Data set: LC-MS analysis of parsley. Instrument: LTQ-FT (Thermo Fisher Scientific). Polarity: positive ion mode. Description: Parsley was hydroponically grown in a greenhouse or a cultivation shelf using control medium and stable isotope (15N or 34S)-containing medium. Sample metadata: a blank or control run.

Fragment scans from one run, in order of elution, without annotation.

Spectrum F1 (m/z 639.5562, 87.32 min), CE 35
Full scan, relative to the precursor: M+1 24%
[190.9718,8] | [369.2903,22] | [371.3990,32] | [387.2373,36] | [389.4117,54] | [406.9991,44] | [451.3036,15] | [509.3785,9] | [581.6565,9] | [593.0666,10] | [593.9595,15] | [597.6874,11] | [605.4735,10] | [611.5884,34] | [619.6028,8] | [620.8620,27] | [621.6509,100] | [629.5464,8]

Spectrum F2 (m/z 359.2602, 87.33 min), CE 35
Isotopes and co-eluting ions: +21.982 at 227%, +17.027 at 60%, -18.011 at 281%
[106.0042,3] | [121.0292,3] | [247.2817,5] | [251.2415,21] | [264.8981,5] | [279.2989,3] | [285.2129,4] | [312.3732,4] | [317.8346,5] | [323.2417,8] | [341.3724,100] | [350.3989,3]

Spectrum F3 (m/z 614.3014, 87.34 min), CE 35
[425.0020,13] | [450.4076,12] | [469.8251,13] | [513.6226,14] | [533.5294,14] | [546.2902,12] | [558.5466,30] | [567.4759,37] | [570.6649,17] | [571.6575,15] | [572.9650,12] | [577.7148,23] | [578.9289,23] | [591.6703,10] | [595.2728,27] | [596.3182,100] | [597.0610,13] | [605.1724,12]

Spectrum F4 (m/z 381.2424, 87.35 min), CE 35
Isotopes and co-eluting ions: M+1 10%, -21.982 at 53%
[335.2664,3] | [362.4019,13] | [363.3745,100]

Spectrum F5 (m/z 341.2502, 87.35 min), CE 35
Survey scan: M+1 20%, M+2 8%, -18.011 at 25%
[109.1113,4] | [123.0803,4] | [249.3146,4] | [301.2488,5] | [307.2283,8] | [315.3386,5] | [324.3770,37] | [325.3143,100]

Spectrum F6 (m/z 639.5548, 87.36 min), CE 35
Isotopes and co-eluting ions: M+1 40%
[232.8608,11] | [289.1913,6] | [356.0655,7] | [369.1289,10] | [371.3337,13] | [387.2207,23] | [388.6999,18] | [403.0076,6] | [405.1406,11] | [407.1552,34] | [455.3580,6] | [479.5580,7] | [533.3410,9] | [579.5618,20] | [603.6329,7] | [611.5346,20] | [621.3466,100] | [622.2866,50]

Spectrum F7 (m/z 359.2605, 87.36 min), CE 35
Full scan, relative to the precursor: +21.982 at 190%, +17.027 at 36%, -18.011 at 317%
[247.2099,3] | [251.2181,19] | [271.1881,3] | [313.2811,5] | [323.2575,4] | [340.4208,81] | [341.2688,100]

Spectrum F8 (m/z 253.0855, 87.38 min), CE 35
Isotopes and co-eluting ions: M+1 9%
[109.0651,7] | [129.0359,7] | [151.0609,100] | [152.0729,5] | [169.1752,5] | [175.0862,6] | [179.0504,5] | [183.0772,4] | [195.1409,5] | [196.9942,9] | [211.0459,6] | [211.9281,6] | [217.2653,17] | [225.0677,19] | [225.9444,5] | [232.0007,6] | [235.1533,72] | [238.0014,19]

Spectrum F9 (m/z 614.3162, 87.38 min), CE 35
[293.1341,32] | [362.6904,22] | [408.8066,36] | [525.4172,35] | [537.6843,20] | [543.5749,21] | [564.3054,24] | [567.6705,94] | [568.5715,64] | [569.6940,20] | [577.4702,48] | [578.6775,33] | [581.8287,48] | [586.9588,47] | [595.5958,61] | [596.6859,100] | [597.4987,23] | [605.5108,63]

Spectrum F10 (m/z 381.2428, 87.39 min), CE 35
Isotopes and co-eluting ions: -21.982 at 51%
[323.2720,4] | [335.2617,4] | [339.8596,6] | [362.6834,15] | [363.3189,100]

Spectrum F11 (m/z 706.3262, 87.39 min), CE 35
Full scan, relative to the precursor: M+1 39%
[259.0460,11] | [345.0435,61] | [412.4822,13] | [431.0275,80] | [498.5719,41] | [517.0306,57] | [549.1667,19] | [584.2725,11] | [584.8856,13] | [603.0153,27] | [629.8221,11] | [636.5591,15] | [645.6756,20] | [659.5845,23] | [682.7880,21] | [687.6074,44] | [688.4929,100] | [689.2207,74]

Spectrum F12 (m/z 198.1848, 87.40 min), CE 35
[67.0319,19] | [69.0203,55] | [79.0312,19] | [81.0141,50] | [83.0191,78] | [84.9347,16] | [86.0511,18] | [93.0566,37] | [94.9995,51] | [96.9668,100] | [99.9648,28] | [107.0504,59] | [111.1074,23] | [114.0624,27] | [121.0273,46] | [125.1064,19] | [128.0701,23] | [180.2025,21]

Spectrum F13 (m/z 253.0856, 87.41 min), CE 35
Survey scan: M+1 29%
[129.0189,6] | [151.0316,100] | [151.9046,8] | [161.1728,5] | [175.1024,7] | [179.0844,6] | [182.8833,6] | [185.1356,5] | [193.0409,6] | [195.0869,7] | [197.0249,10] | [211.8822,6] | [217.0948,9] | [224.1535,5] | [225.1390,22] | [233.9841,7] | [235.1697,44] | [238.1336,12]

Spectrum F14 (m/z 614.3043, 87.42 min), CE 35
[339.2223,23] | [363.4233,19] | [369.1987,17] | [435.3152,18] | [484.5167,16] | [525.5612,18] | [547.6064,15] | [555.0287,23] | [557.6096,17] | [567.6439,18] | [569.4284,31] | [573.0587,58] | [577.5307,44] | [578.3713,16] | [581.4152,27] | [582.6977,20] | [595.6468,100] | [596.5941,61]

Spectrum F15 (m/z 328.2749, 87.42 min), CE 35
[110.8510,3] | [143.0311,4] | [154.9795,4] | [200.0317,4] | [213.1734,4] | [214.0914,5] | [227.1914,4] | [228.1245,8] | [249.0825,5] | [250.1863,4] | [282.2543,9] | [292.3100,6] | [310.2913,100]

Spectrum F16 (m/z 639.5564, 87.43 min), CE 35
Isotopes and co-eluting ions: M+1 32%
[205.0609,12] | [369.1934,10] | [371.3135,14] | [375.2554,7] | [387.0273,27] | [389.1354,58] | [406.8221,55] | [439.0685,9] | [465.4602,10] | [553.7810,8] | [579.3209,15] | [593.3356,11] | [602.9007,9] | [603.6059,9] | [611.7311,17] | [620.7538,47] | [621.4579,100] | [622.3675,33]

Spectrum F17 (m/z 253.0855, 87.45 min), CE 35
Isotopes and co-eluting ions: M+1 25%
[128.9336,8] | [137.1583,5] | [150.9546,100] | [152.0930,4] | [167.1463,5] | [177.1084,8] | [183.1222,5] | [193.1427,4] | [195.1463,5] | [197.0777,7] | [207.1272,7] | [209.1261,7] | [211.1244,8] | [212.0386,7] | [217.1999,14] | [225.1504,21] | [235.1494,45] | [238.2258,17]

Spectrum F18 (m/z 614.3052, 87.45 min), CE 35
[399.3593,23] | [483.2991,22] | [493.3183,18] | [506.4267,21] | [509.5301,22] | [527.3846,23] | [553.4973,25] | [567.4635,27] | [569.9218,20] | [571.4887,17] | [572.9501,40] | [578.3244,16] | [579.1140,18] | [595.4585,75] | [596.5394,100] | [597.3837,16] | [605.0810,20] | [605.8978,17]

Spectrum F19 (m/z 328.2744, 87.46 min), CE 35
[128.9884,5] | [143.0079,3] | [144.0116,3] | [214.1759,4] | [228.1330,6] | [249.1674,4] | [250.2054,5] | [282.2782,7] | [292.2666,6] | [309.2640,26] | [310.2384,100]

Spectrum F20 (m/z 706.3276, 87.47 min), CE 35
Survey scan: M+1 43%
[259.1102,39] | [326.7188,84] | [345.0413,66] | [412.7926,24] | [430.4792,25] | [431.1664,63] | [498.4427,23] | [517.1433,52] | [603.0988,67] | [645.5510,26] | [660.6565,29] | [661.5505,18] | [663.1457,19] | [678.1926,40] | [683.5209,20] | [687.5828,48] | [688.6122,100] | [689.2923,96]

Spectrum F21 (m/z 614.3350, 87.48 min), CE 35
[310.1974,15] | [384.1474,16] | [513.7117,14] | [521.9373,12] | [525.8731,12] | [553.2010,14] | [554.7566,14] | [560.2009,9] | [567.9246,47] | [577.8813,9] | [581.7037,34] | [586.0247,9] | [591.6659,9] | [594.1110,11] | [595.4316,49] | [596.4787,100] | [597.4892,18] | [600.4803,17]

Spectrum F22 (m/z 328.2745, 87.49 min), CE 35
[213.1652,4] | [214.2322,4] | [228.2246,5] | [249.2991,3] | [250.2477,6] | [282.2738,8] | [292.2064,5] | [309.2573,14] | [310.2725,100]

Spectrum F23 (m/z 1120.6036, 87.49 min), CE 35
[699.6010,79] | [731.7092,27] | [736.8097,16] | [758.3995,22] | [850.0533,31] | [949.9639,16] | [983.2875,30] | [986.5647,54] | [990.2847,100] | [1000.6936,37] | [1007.8013,16] | [1019.7192,16] | [1076.3071,28] | [1088.0266,37] | [1097.2107,39] | [1101.5305,34] | [1103.5535,38] | [1106.3064,21]

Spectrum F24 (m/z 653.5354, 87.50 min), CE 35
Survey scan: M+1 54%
[387.1469,4] | [403.3439,4] | [593.3330,3] | [607.2827,3] | [635.5504,100] | [636.3993,4]

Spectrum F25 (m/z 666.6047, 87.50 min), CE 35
[327.0081,13] | [380.3556,10] | [395.4398,9] | [518.0458,13] | [528.2857,16] | [534.2571,15] | [536.4041,15] | [585.1647,18] | [594.6003,16] | [601.9082,11] | [608.9924,12] | [620.3865,20] | [624.8741,12] | [633.5948,16] | [643.4711,24] | [647.9069,27] | [648.7796,100] | [657.1885,27]

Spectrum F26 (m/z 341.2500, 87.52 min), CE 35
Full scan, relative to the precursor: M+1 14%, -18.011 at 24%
[121.0089,3] | [135.1436,6] | [247.3126,8] | [299.3028,4] | [305.2587,4] | [323.2427,100]

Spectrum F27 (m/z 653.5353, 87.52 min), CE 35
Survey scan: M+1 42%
[387.3102,6] | [389.2734,4] | [401.4499,3] | [406.6688,5] | [520.5740,3] | [581.9283,4] | [595.7379,3] | [599.5247,4] | [607.3383,9] | [617.8303,3] | [630.3425,6] | [634.0667,3] | [634.8336,24] | [635.6143,100] | [644.5264,4]

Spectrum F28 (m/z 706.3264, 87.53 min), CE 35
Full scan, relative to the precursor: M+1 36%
[240.8460,11] | [259.0048,10] | [345.0681,29] | [412.3004,14] | [430.9567,55] | [497.2886,9] | [498.9822,11] | [504.3705,8] | [517.1859,18] | [575.2850,9] | [584.9257,10] | [589.5676,18] | [603.2404,32] | [616.8638,17] | [670.7929,17] | [687.8777,44] | [689.0172,100] | [694.3416,13]

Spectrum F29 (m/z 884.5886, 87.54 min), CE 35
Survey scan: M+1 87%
[277.3271,9] | [311.2000,7] | [320.7947,6] | [323.3019,8] | [484.4387,9] | [641.4694,5] | [647.6270,5] | [673.6170,10] | [719.6404,7] | [755.1922,7] | [756.6711,8] | [824.5211,6] | [856.4235,7] | [864.1684,5] | [866.1785,27] | [867.4688,100] | [868.2122,14] | [873.5172,6]

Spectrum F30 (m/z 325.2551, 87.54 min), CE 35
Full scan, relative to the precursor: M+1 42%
[170.9784,3] | [247.2655,10] | [267.2892,4] | [268.1647,22] | [269.2492,100] | [279.2365,3] | [289.3463,4] | [307.2382,34]
